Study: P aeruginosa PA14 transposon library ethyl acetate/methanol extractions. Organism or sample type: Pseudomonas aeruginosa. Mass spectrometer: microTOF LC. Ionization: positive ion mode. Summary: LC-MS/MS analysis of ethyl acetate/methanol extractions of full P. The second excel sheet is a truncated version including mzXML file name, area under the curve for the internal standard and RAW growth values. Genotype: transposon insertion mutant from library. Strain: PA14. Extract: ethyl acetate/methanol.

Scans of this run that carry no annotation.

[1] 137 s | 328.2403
S [40-100%]: 215.1401 | M [10-40%]: 229.1574 216.1441 86.0993 70.0669 | W [0-10%]: 300.1187 253.1148 247.0771 231.0820 230.1584 224.1319 217.1411 211.1385 208.1090 190.0372 185.1603 185.0995 183.1519 172.0396 170.1355 169.1343 167.1557 165.1347 161.0685 153.1010 116.0703 110.0661 72.0811

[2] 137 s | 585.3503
S [40-100%]: 472.2443 357.1801 355.1643 226.1222 | M [10-40%]: 473.2439 468.2415 455.2169 440.2520 356.1624 339.2029 321.1913 258.1092 241.0880 240.0985 230.1189 227.1230 213.0909 211.1452 199.1082 198.1274 183.1520 118.0904 115.0875 101.0739 70.0672 | W [0-10%]: 375.1844 373.1752 147.0731

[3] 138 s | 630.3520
S [40-100%]: 244.1304 | M [10-40%]: 369.1931 245.1373 147.0792 | W [0-10%]: 511.5474 484.2605 415.2217 398.0645 388.2071 387.2007 342.1641 302.1246 292.1993 284.1200 259.0905 240.1421 229.1445 226.1151 222.1300 217.1335 209.0966 185.0909 183.1487 148.0797 132.1079 130.0543 120.0825 116.0840

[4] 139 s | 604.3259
S [40-100%]: 489.2356 326.1729 261.1262 233.1312 227.1064 197.1298 169.1365 | M [10-40%]: 490.2359 461.2386 441.2379 360.1938 342.1821 327.1766 262.1306 245.1143 229.1234 136.0771 116.0763 70.0674 | W [0-10%]: 442.2418 361.1947 314.1850 298.1772 293.1180 234.1363 228.1066 201.1267 170.1387

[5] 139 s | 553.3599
S [40-100%]: 244.1321 | M [10-40%]: 211.1465 183.1507 147.0797 | W [0-10%]: 440.2609 343.1991 326.1786 325.1924 310.2130 292.2020 246.1344 245.1291 230.1198 229.1585 228.0998 227.1071 212.1136 198.1197 197.1326 195.0816 184.1475 181.1321 169.1349 130.0527 115.0922 98.0621 84.0460 70.0686

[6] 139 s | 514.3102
S [40-100%]: 415.2194 284.1279 155.0841 | M [10-40%]: 397.2144 383.1888 318.1664 306.1085 302.1349 256.1309 254.1559 245.1411 243.1395 229.1571 226.1230 215.1392 197.1279 169.1355 159.0786 127.0884 102.0542 70.0693 | W [0-10%]: 369.2233 300.1653 285.1346 257.1259 244.1350 183.1449 156.0886

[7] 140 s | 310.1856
S [40-100%]: 244.1680 | M [10-40%]: 226.1498 217.1418 147.1162 130.0864 | W [0-10%]: 308.1775 301.1728 300.1736 286.1513 282.1545 266.1778 265.1078 247.1472 245.1598 218.1417 215.1116 209.0874 163.0933 156.0647 153.0694 149.1286 138.1309 120.0797 110.0780 104.0522 94.0704 85.0851 84.0857

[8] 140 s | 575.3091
S [40-100%]: 428.2141 331.1635 245.1317 226.1217 217.1337 | M [10-40%]: 429.2169 342.1800 332.1612 314.1371 234.1132 218.1400 216.1004 120.0844 | W [0-10%]: 442.2381 430.2202 410.2030 323.1761 295.1740 247.1223 244.1331 229.1559 227.1184 198.1295 195.1149 175.0928 171.0762 126.0591 70.0664

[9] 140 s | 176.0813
S [40-100%]: 159.0703 | M [10-40%]: 160.0751 158.0630 130.0679 | W [0-10%]: 174.1747 174.0965 162.0571 161.0486 147.0731 134.0627 133.0546 132.0410 128.0445 120.0459 106.0643 105.0428 104.0652 103.0520 102.0465 95.0497 93.0655 92.0232 83.0166 77.0423

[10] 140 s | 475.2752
S [40-100%]: 279.1399 261.1272 233.1308 197.1317 169.1356 136.0788 | M [10-40%]: 376.1920 360.2014 280.1412 244.1661 170.1438 147.0499 127.0871 70.0658 | W [0-10%]: 396.1338 264.1544 263.1428 234.1393 229.1612 218.1041 203.0746 199.1852 185.1689 157.0983 151.1278 142.0613 141.0982 116.0634

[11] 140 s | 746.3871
S [40-100%]: 244.1680 217.1357 | M [10-40%]: 682.3606 488.2877 328.1259 259.0819 226.1585 | W [0-10%]: 683.3641 681.6300 575.2917 503.1998 496.7498 475.2020 411.1852 361.1913 360.1928 357.1369 356.1282 314.1108 293.1347 292.1249 245.1624 218.1362 216.1506 167.0840 147.1162 130.0966 129.1043

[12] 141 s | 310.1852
S [40-100%]: 244.1692 217.1349 147.1153 | M [10-40%]: 226.1589 209.1291 129.1059 120.0845 104.0544 | W [0-10%]: 301.1457 300.1711 263.1396 245.1638 218.1461 208.0748 200.0356 195.1350 189.1450 175.1181 151.0965 148.1181 131.0916 130.0928 121.0880 103.0534 91.0536 86.0993 81.0310 70.0693
